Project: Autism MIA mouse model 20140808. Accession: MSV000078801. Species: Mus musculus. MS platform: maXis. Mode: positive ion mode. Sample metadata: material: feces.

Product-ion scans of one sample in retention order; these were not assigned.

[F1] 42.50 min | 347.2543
148.111 = 25, 166.896 = 20, 170.097 = 21, 173.108 = 28, 217.189 = 20, 219.068 = 25, 220.743 = 19, 259.142 = 14, 272.045 = 19, 279.089 = 30, 322.028 = 25, 345.141 = 18, 345.236 = 7, 345.284 = 21, 345.326 = 31, 347.255 = 100

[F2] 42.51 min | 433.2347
105.070 = 12, 121.107 = 12, 141.122 = 13, 142.949 = 11, 155.010 = 12, 182.168 = 11, 195.006 = 16, 226.971 = 14, 231.156 = 12, 257.251 = 13, 263.236 = 12, 336.266 = 12, 387.707 = 12, 390.232 = 12, 394.060 = 12, 417.229 = 17, 431.282 = 13, 433.237 = 100

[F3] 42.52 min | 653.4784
155.968 = 37, 181.080 = 36, 222.122 = 36, 226.952 = 67, 287.182 = 45, 325.240 = 36, 337.256 = 49, 345.203 = 57, 509.457 = 100, 509.512 = 38, 510.452 = 43, 563.360 = 46, 626.425 = 38, 627.450 = 38, 650.378 = 42, 650.492 = 49, 651.451 = 46, 651.532 = 43

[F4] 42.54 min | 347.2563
55.955 = 17, 140.073 = 23, 156.105 = 20, 204.134 = 23, 239.246 = 20, 245.163 = 25, 247.159 = 23, 265.176 = 19, 267.207 = 19, 301.150 = 17, 301.679 = 35, 309.206 = 23, 312.266 = 24, 316.185 = 27, 331.195 = 23, 345.229 = 12, 345.266 = 21, 347.252 = 100

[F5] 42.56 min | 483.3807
129.982 = 18, 191.105 = 22, 202.128 = 20, 204.089 = 18, 217.831 = 17, 218.151 = 19, 311.142 = 18, 324.226 = 16, 406.223 = 18, 415.305 = 21, 439.123 = 22, 440.124 = 18, 441.134 = 33, 444.106 = 18, 451.381 = 18, 481.245 = 18, 481.362 = 100, 483.378 = 75

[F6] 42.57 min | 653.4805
186.938 = 24, 197.080 = 27, 238.137 = 24, 302.207 = 25, 303.238 = 27, 317.215 = 23, 320.229 = 29, 323.253 = 23, 385.178 = 25, 426.258 = 23, 563.087 = 31, 589.009 = 25, 620.918 = 24, 650.434 = 38, 650.482 = 43, 651.348 = 26, 651.441 = 24, 653.484 = 100

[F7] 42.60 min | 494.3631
123.094 = 59, 135.007 = 73, 172.082 = 65, 173.098 = 62, 181.059 = 63, 215.117 = 70, 255.151 = 70, 284.189 = 63, 298.212 = 69, 299.222 = 72, 373.250 = 76, 397.269 = 72, 412.262 = 63, 453.319 = 61, 476.334 = 62, 491.273 = 68, 492.473 = 68, 494.365 = 100

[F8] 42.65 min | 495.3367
89.104 = 26, 107.906 = 25, 141.903 = 27, 164.106 = 23, 199.022 = 27, 216.143 = 30, 217.034 = 25, 226.949 = 23, 241.148 = 25, 244.165 = 26, 258.185 = 39, 352.244 = 30, 362.971 = 33, 412.271 = 26, 438.313 = 28, 478.353 = 40, 493.448 = 27, 495.343 = 100

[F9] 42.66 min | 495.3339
174.065 = 20, 195.245 = 20, 201.116 = 21, 202.123 = 21, 218.152 = 21, 219.168 = 27, 222.921 = 28, 230.166 = 19, 238.156 = 22, 242.151 = 20, 262.213 = 19, 298.219 = 19, 431.353 = 27, 450.307 = 19, 492.346 = 29, 493.315 = 41, 493.820 = 19, 495.335 = 100

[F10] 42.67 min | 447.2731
176.109 = 7, 192.118 = 7, 217.143 = 8, 221.007 = 6, 231.060 = 6, 236.258 = 7, 247.845 = 7, 257.153 = 7, 319.188 = 6, 345.256 = 7, 379.282 = 100, 380.282 = 21, 381.285 = 9, 386.218 = 6, 429.373 = 6, 430.284 = 6, 444.313 = 6, 445.362 = 6

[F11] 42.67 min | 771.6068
127.113 = 21, 136.115 = 20, 167.980 = 19, 184.074 = 38, 226.938 = 29, 343.290 = 21, 401.664 = 21, 415.194 = 23, 415.319 = 100, 416.321 = 38, 417.326 = 25, 569.311 = 20, 635.573 = 21, 709.569 = 24, 738.493 = 21, 768.481 = 25, 768.556 = 32, 769.497 = 22

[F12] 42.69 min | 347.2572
111.069 = 48, 164.126 = 57, 180.209 = 66, 184.074 = 32, 204.180 = 32, 222.087 = 66, 225.028 = 43, 231.263 = 69, 277.173 = 39, 285.179 = 42, 290.099 = 42, 317.046 = 61, 329.176 = 40, 345.137 = 40, 345.201 = 61, 345.242 = 100

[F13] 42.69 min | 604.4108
129.999 = 27, 177.126 = 22, 179.007 = 26, 234.132 = 28, 249.187 = 26, 323.226 = 26, 325.216 = 22, 370.194 = 27, 416.252 = 30, 463.382 = 22, 467.380 = 24, 475.423 = 23, 545.310 = 24, 559.391 = 23, 578.614 = 23, 602.441 = 38, 602.499 = 35, 604.409 = 100

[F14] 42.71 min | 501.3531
133.100 = 21, 158.971 = 22, 176.111 = 21, 179.122 = 22, 216.142 = 22, 218.152 = 23, 226.954 = 38, 236.071 = 23, 287.059 = 24, 287.254 = 37, 385.120 = 22, 461.270 = 25, 480.470 = 22, 486.433 = 23, 487.297 = 38, 499.287 = 25, 499.343 = 43, 501.352 = 100

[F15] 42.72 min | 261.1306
76.891 = 18, 192.132 = 24, 243.187 = 11, 244.877 = 4, 259.137 = 27, 261.132 = 100

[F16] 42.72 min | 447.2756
187.028 = 9, 239.148 = 8, 279.253 = 9, 326.160 = 8, 329.172 = 9, 336.176 = 10, 347.280 = 11, 356.673 = 9, 362.938 = 9, 373.345 = 9, 379.282 = 100, 379.332 = 12, 380.285 = 38, 381.298 = 20, 382.292 = 8, 416.179 = 9, 426.209 = 9, 445.301 = 8

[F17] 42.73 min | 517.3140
104.991 = 30, 105.009 = 17, 148.989 = 17, 158.973 = 17, 216.063 = 18, 347.150 = 17, 379.275 = 37, 385.194 = 16, 405.262 = 17, 415.368 = 17, 469.337 = 17, 499.324 = 18, 500.407 = 17, 514.327 = 19, 514.334 = 18, 514.354 = 26, 515.358 = 100, 517.319 = 81

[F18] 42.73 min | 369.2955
145.090 = 18, 161.139 = 20, 177.158 = 18, 206.774 = 29, 218.146 = 24, 219.855 = 18, 237.108 = 21, 259.937 = 18, 260.271 = 9, 276.267 = 18, 322.379 = 14, 324.331 = 21, 350.325 = 7, 367.151 = 17, 367.238 = 14, 367.287 = 18, 367.326 = 15, 369.298 = 100

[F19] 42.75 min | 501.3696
116.073 = 31, 177.084 = 32, 212.106 = 24, 217.145 = 27, 218.155 = 28, 226.951 = 24, 257.752 = 31, 285.272 = 25, 346.239 = 24, 431.352 = 38, 452.916 = 29, 455.246 = 28, 461.116 = 33, 463.270 = 28, 499.311 = 30, 499.343 = 43, 499.383 = 100, 501.363 = 80

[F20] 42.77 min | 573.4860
117.072 = 24, 138.101 = 22, 203.138 = 22, 218.116 = 21, 219.077 = 30, 254.138 = 23, 280.250 = 23, 436.296 = 22, 446.287 = 42, 484.403 = 22, 517.307 = 24, 556.359 = 100, 570.342 = 23, 570.476 = 37, 570.514 = 29, 571.362 = 47, 571.463 = 39, 571.902 = 26

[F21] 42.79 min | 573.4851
191.090 = 83, 217.209 = 66, 224.168 = 65, 234.155 = 56, 236.152 = 64, 255.233 = 56, 261.221 = 79, 281.242 = 57, 435.212 = 65, 449.734 = 64, 484.298 = 61, 538.301 = 58, 543.323 = 65, 556.514 = 64, 570.366 = 71, 570.423 = 58, 571.356 = 68, 571.457 = 100

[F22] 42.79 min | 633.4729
158.970 = 53, 163.116 = 49, 311.075 = 51, 323.203 = 51, 470.215 = 57, 475.351 = 64, 477.226 = 57, 495.426 = 72, 501.200 = 55, 613.455 = 53, 618.472 = 64, 627.395 = 59, 630.477 = 60, 630.525 = 100, 631.397 = 79, 631.447 = 64, 631.510 = 85, 631.791 = 53

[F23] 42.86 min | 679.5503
160.954 = 23, 177.104 = 25, 180.110 = 21, 282.270 = 25, 290.182 = 20, 293.181 = 20, 336.970 = 27, 340.252 = 19, 537.478 = 37, 584.375 = 23, 610.428 = 20, 613.438 = 21, 658.272 = 31, 663.439 = 23, 672.783 = 23, 677.523 = 86, 677.802 = 58, 679.547 = 100

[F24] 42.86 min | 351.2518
133.097 = 51, 203.070 = 51, 204.259 = 52, 264.255 = 92, 265.269 = 55, 275.130 = 62, 295.278 = 14, 312.891 = 65, 331.289 = 82, 333.148 = 63, 333.300 = 35, 348.940 = 29, 349.189 = 100, 349.262 = 100

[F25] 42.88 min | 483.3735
153.062 = 28, 202.114 = 27, 272.075 = 28, 280.253 = 31, 301.123 = 37, 338.256 = 32, 415.315 = 100, 416.313 = 47, 435.316 = 32, 462.466 = 30, 463.454 = 46, 463.481 = 44, 466.403 = 32, 480.350 = 28, 480.486 = 37, 481.260 = 37, 481.323 = 42, 481.360 = 53

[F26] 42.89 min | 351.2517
113.038 = 18, 142.937 = 17, 161.126 = 22, 208.846 = 3, 217.119 = 23, 218.995 = 3, 291.187 = 30, 304.261 = 14, 309.118 = 11, 331.305 = 27, 332.238 = 19, 349.056 = 13, 349.185 = 36, 349.258 = 17, 349.361 = 7, 351.247 = 100

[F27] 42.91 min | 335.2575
129.985 = 20, 160.071 = 12, 164.106 = 20, 165.055 = 18, 186.089 = 23, 186.127 = 21, 188.132 = 18, 241.238 = 13, 294.109 = 20, 302.226 = 19, 308.896 = 21, 327.325 = 18, 332.326 = 17, 333.139 = 17, 333.207 = 24, 333.284 = 44, 333.331 = 18, 335.256 = 100

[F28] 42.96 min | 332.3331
162.956 = 18, 233.013 = 23, 240.273 = 46, 241.283 = 25, 251.029 = 22, 257.172 = 18, 259.104 = 40, 263.117 = 23, 273.228 = 18, 276.263 = 35, 281.253 = 30, 313.173 = 17, 313.261 = 20, 316.199 = 16, 330.067 = 28, 330.284 = 47, 330.327 = 21, 332.329 = 100

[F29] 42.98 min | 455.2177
104.995 = 67, 120.974 = 56, 124.947 = 64, 142.971 = 56, 145.099 = 55, 147.111 = 53, 159.113 = 51, 189.147 = 55, 198.980 = 56, 215.983 = 59, 263.240 = 60, 416.319 = 53, 437.198 = 52, 438.186 = 64, 452.318 = 58, 453.224 = 58, 453.334 = 83, 455.223 = 100

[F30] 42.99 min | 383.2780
109.101 = 49, 119.080 = 58, 141.089 = 62, 147.121 = 58, 204.168 = 50, 220.179 = 53, 242.173 = 49, 245.215 = 59, 325.326 = 84, 344.981 = 51, 351.232 = 53, 368.355 = 49, 380.253 = 54, 381.134 = 73, 381.223 = 49, 381.262 = 58, 381.304 = 59, 381.330 = 100

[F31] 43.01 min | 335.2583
92.060 = 32, 129.987 = 19, 140.952 = 19, 142.094 = 17, 200.252 = 21, 214.128 = 29, 265.969 = 21, 268.163 = 37, 271.848 = 22, 277.112 = 25, 292.034 = 18, 305.149 = 25, 332.316 = 26, 333.141 = 15, 333.195 = 23, 333.260 = 21, 333.333 = 49, 335.255 = 100

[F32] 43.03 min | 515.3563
215.090 = 9, 248.979 = 9, 250.220 = 10, 313.219 = 9, 315.192 = 10, 316.182 = 9, 334.002 = 9, 339.336 = 9, 407.498 = 9, 425.310 = 9, 433.104 = 9, 449.199 = 9, 498.380 = 9, 513.270 = 10, 513.355 = 25, 513.388 = 13, 513.443 = 12, 515.355 = 100

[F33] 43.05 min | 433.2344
49.975 = 14, 106.074 = 15, 120.965 = 15, 123.127 = 13, 138.960 = 15, 139.143 = 14, 158.958 = 14, 197.980 = 18, 210.109 = 14, 226.953 = 37, 264.241 = 19, 313.264 = 15, 314.254 = 13, 337.255 = 15, 338.268 = 14, 415.226 = 14, 431.385 = 13, 433.232 = 100

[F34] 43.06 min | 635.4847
142.940 = 32, 158.958 = 31, 184.095 = 31, 220.059 = 31, 228.125 = 35, 282.258 = 31, 337.241 = 46, 498.894 = 31, 544.242 = 34, 598.437 = 33, 598.908 = 35, 599.884 = 46, 632.443 = 39, 632.503 = 47, 633.410 = 52, 633.458 = 100, 633.493 = 100, 635.491 = 100

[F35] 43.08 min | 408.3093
95.035 = 11, 98.107 = 10, 99.076 = 11, 151.093 = 19, 178.121 = 16, 206.158 = 23, 220.167 = 18, 221.175 = 76, 222.181 = 24, 230.036 = 11, 236.162 = 20, 237.181 = 11, 248.163 = 15, 249.169 = 10, 250.180 = 100, 251.182 = 24, 266.175 = 19, 406.193 = 11

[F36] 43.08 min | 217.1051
135.117 = 94, 144.167 = 11, 150.974 = 92, 174.991 = 100, 177.136 = 68, 215.047 = 58

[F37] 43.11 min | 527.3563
184.892 = 33, 191.116 = 41, 199.123 = 45, 345.086 = 41, 444.354 = 33, 457.332 = 33, 478.199 = 48, 509.451 = 48, 512.353 = 35, 513.463 = 39, 516.404 = 36, 524.342 = 38, 525.281 = 95, 525.324 = 36, 525.355 = 63, 525.414 = 39, 525.842 = 40, 527.351 = 100

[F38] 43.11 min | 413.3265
121.101 = 25, 155.004 = 34, 205.162 = 23, 225.093 = 34, 251.182 = 22, 259.239 = 21, 269.040 = 24, 275.167 = 27, 371.166 = 24, 371.285 = 25, 378.310 = 28, 379.227 = 28, 395.329 = 29, 396.864 = 29, 399.292 = 30, 410.302 = 24, 411.259 = 24, 413.321 = 100

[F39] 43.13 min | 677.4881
105.099 = 14, 146.052 = 16, 226.951 = 17, 310.186 = 17, 313.202 = 15, 339.244 = 21, 409.155 = 14, 443.047 = 13, 535.467 = 16, 537.494 = 28, 657.775 = 16, 664.165 = 14, 674.458 = 14, 674.596 = 14, 675.407 = 14, 675.481 = 40, 675.532 = 23, 677.483 = 100

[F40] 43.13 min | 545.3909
110.080 = 29, 162.995 = 27, 204.075 = 33, 229.133 = 30, 232.131 = 35, 242.190 = 36, 243.153 = 28, 252.140 = 28, 258.183 = 39, 298.213 = 47, 309.266 = 28, 315.193 = 30, 334.217 = 28, 416.341 = 28, 417.365 = 100, 462.351 = 31, 508.464 = 28, 543.365 = 43

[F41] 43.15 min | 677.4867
268.258 = 14, 279.186 = 12, 299.256 = 12, 316.206 = 12, 365.270 = 11, 472.348 = 10, 477.218 = 14, 537.430 = 10, 537.486 = 31, 538.466 = 16, 538.493 = 18, 657.516 = 10, 660.934 = 10, 675.468 = 16, 675.486 = 21, 675.504 = 16, 675.529 = 18, 677.481 = 100

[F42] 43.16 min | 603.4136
120.965 = 20, 157.101 = 19, 188.107 = 19, 203.059 = 19, 221.142 = 19, 431.029 = 21, 431.306 = 19, 473.438 = 20, 556.022 = 19, 556.294 = 25, 599.394 = 24, 600.478 = 24, 600.814 = 21, 601.326 = 27, 601.471 = 57, 601.735 = 22, 601.886 = 23, 603.421 = 100

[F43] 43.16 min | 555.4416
123.111 = 30, 135.020 = 26, 142.026 = 28, 142.942 = 36, 234.156 = 27, 240.907 = 28, 270.173 = 29, 312.283 = 25, 416.320 = 42, 463.204 = 26, 518.239 = 31, 518.828 = 33, 538.519 = 34, 552.810 = 29, 553.248 = 31, 553.401 = 45, 553.429 = 41, 555.442 = 100

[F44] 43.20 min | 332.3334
109.108 = 21, 161.094 = 18, 201.168 = 17, 203.893 = 15, 218.149 = 18, 230.912 = 14, 240.270 = 24, 267.237 = 23, 314.269 = 23, 330.162 = 23, 330.220 = 23, 330.297 = 28, 332.335 = 100

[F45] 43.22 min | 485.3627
156.108 = 18, 174.070 = 21, 179.788 = 18, 207.896 = 19, 218.116 = 21, 226.940 = 18, 228.137 = 23, 347.265 = 18, 360.257 = 21, 371.158 = 21, 462.992 = 24, 482.284 = 19, 482.786 = 18, 483.310 = 46, 483.366 = 27, 483.375 = 24, 483.811 = 28, 485.360 = 100

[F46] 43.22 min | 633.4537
108.084 = 24, 194.201 = 25, 200.132 = 23, 226.953 = 24, 251.890 = 23, 327.234 = 24, 335.224 = 22, 337.234 = 26, 338.242 = 29, 362.932 = 25, 435.325 = 23, 621.355 = 21, 629.446 = 24, 630.493 = 35, 631.397 = 25, 631.450 = 29, 631.495 = 31, 633.456 = 100

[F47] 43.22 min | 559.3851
127.140 = 27, 164.149 = 26, 174.104 = 20, 202.125 = 29, 284.192 = 21, 292.287 = 23, 332.311 = 25, 351.185 = 21, 379.351 = 25, 439.259 = 20, 473.333 = 26, 477.197 = 21, 542.430 = 24, 556.540 = 36, 557.130 = 23, 557.539 = 22, 557.851 = 21, 559.381 = 100

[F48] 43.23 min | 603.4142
99.927 = 80, 142.935 = 80, 213.016 = 75, 264.264 = 73, 315.218 = 92, 325.216 = 86, 337.299 = 70, 341.721 = 70, 349.228 = 67, 468.214 = 67, 499.323 = 70, 540.440 = 70, 582.398 = 86, 586.407 = 67, 590.439 = 72, 600.484 = 100, 601.488 = 84, 601.794 = 84

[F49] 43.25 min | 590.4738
198.974 = 59, 213.109 = 54, 273.188 = 78, 281.103 = 69, 286.210 = 100, 295.122 = 63, 309.153 = 58, 334.224 = 82, 351.169 = 59, 378.211 = 72, 385.166 = 56, 409.347 = 58, 443.344 = 56, 554.359 = 56, 570.476 = 54, 572.406 = 86, 587.474 = 56, 587.543 = 78

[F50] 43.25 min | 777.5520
118.124 = 40, 155.083 = 38, 164.005 = 39, 184.116 = 38, 218.148 = 39, 480.277 = 38, 620.388 = 40, 639.495 = 79, 693.479 = 40, 709.377 = 67, 709.515 = 78, 710.541 = 43, 712.375 = 47, 773.582 = 80, 774.517 = 40, 774.567 = 71, 775.551 = 100, 777.563 = 91

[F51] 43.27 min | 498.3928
151.171 = 29, 158.968 = 22, 159.206 = 21, 177.089 = 29, 188.109 = 21, 201.113 = 60, 202.116 = 21, 216.139 = 100, 216.172 = 24, 217.138 = 33, 218.150 = 29, 226.952 = 50, 228.146 = 20, 479.315 = 21, 483.394 = 24, 496.320 = 60, 496.396 = 27, 498.399 = 28

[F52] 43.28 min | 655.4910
121.000 = 32, 135.124 = 32, 149.122 = 42, 153.126 = 38, 202.148 = 38, 208.120 = 41, 228.819 = 50, 249.142 = 36, 277.218 = 33, 324.270 = 38, 333.254 = 35, 415.270 = 31, 620.398 = 36, 626.459 = 31, 652.478 = 32, 653.481 = 91, 653.532 = 75, 655.485 = 100

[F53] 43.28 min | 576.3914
125.130 = 24, 184.073 = 24, 218.122 = 26, 263.237 = 27, 267.233 = 24, 284.292 = 24, 296.090 = 27, 359.276 = 25, 487.393 = 28, 491.277 = 28, 529.380 = 25, 540.362 = 28, 565.889 = 27, 573.268 = 32, 573.353 = 25, 573.415 = 57, 573.453 = 29, 576.393 = 100

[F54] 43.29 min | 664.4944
109.100 = 41, 142.932 = 35, 164.916 = 56, 167.037 = 39, 268.264 = 35, 353.228 = 46, 363.281 = 43, 487.770 = 42, 523.478 = 100, 528.362 = 34, 581.279 = 41, 606.685 = 50, 661.440 = 39, 661.484 = 34, 662.426 = 46, 662.488 = 39, 662.783 = 62, 664.503 = 57

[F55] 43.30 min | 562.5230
135.054 = 42, 161.131 = 43, 198.971 = 39, 252.262 = 61, 264.273 = 69, 282.280 = 37, 352.258 = 36, 494.339 = 37, 506.769 = 37, 519.239 = 48, 544.352 = 35, 544.525 = 53, 557.593 = 37, 559.381 = 100, 560.381 = 82, 560.469 = 83, 560.521 = 37, 562.520 = 63

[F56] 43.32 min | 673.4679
147.121 = 28, 243.816 = 30, 267.115 = 30, 296.188 = 28, 296.863 = 32, 305.198 = 29, 305.865 = 29, 373.269 = 43, 389.257 = 29, 396.225 = 28, 509.467 = 33, 535.455 = 28, 554.878 = 28, 624.420 = 35, 670.493 = 28, 671.514 = 78, 671.954 = 28, 673.459 = 100

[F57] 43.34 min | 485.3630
116.048 = 2, 123.048 = 2, 153.907 = 3, 188.099 = 2, 203.125 = 2, 293.240 = 2, 314.943 = 2, 320.169 = 2, 355.060 = 2, 361.382 = 2, 414.254 = 2, 416.211 = 2, 425.282 = 2, 448.888 = 2, 482.791 = 2, 483.347 = 2, 483.369 = 4, 485.362 = 100

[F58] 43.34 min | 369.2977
105.075 = 20, 119.079 = 14, 136.127 = 15, 205.088 = 15, 207.194 = 11, 260.762 = 20, 262.251 = 14, 279.775 = 17, 296.169 = 16, 311.147 = 13, 324.318 = 20, 326.307 = 18, 327.047 = 11, 348.248 = 12, 366.991 = 11, 367.254 = 11, 367.288 = 17, 369.295 = 100

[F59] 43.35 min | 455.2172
105.067 = 28, 119.086 = 28, 142.946 = 29, 149.096 = 28, 156.138 = 27, 170.954 = 42, 177.158 = 29, 195.002 = 27, 244.093 = 31, 351.225 = 29, 364.064 = 28, 369.230 = 28, 394.345 = 30, 411.374 = 45, 439.218 = 34, 452.269 = 37, 453.324 = 58, 455.219 = 100

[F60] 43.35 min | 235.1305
122.055 = 40, 167.076 = 13, 179.884 = 23, 193.092 = 26, 194.171 = 25, 201.112 = 13, 209.119 = 22, 209.882 = 21, 212.013 = 26, 212.889 = 19, 224.014 = 24, 232.140 = 28, 235.132 = 100
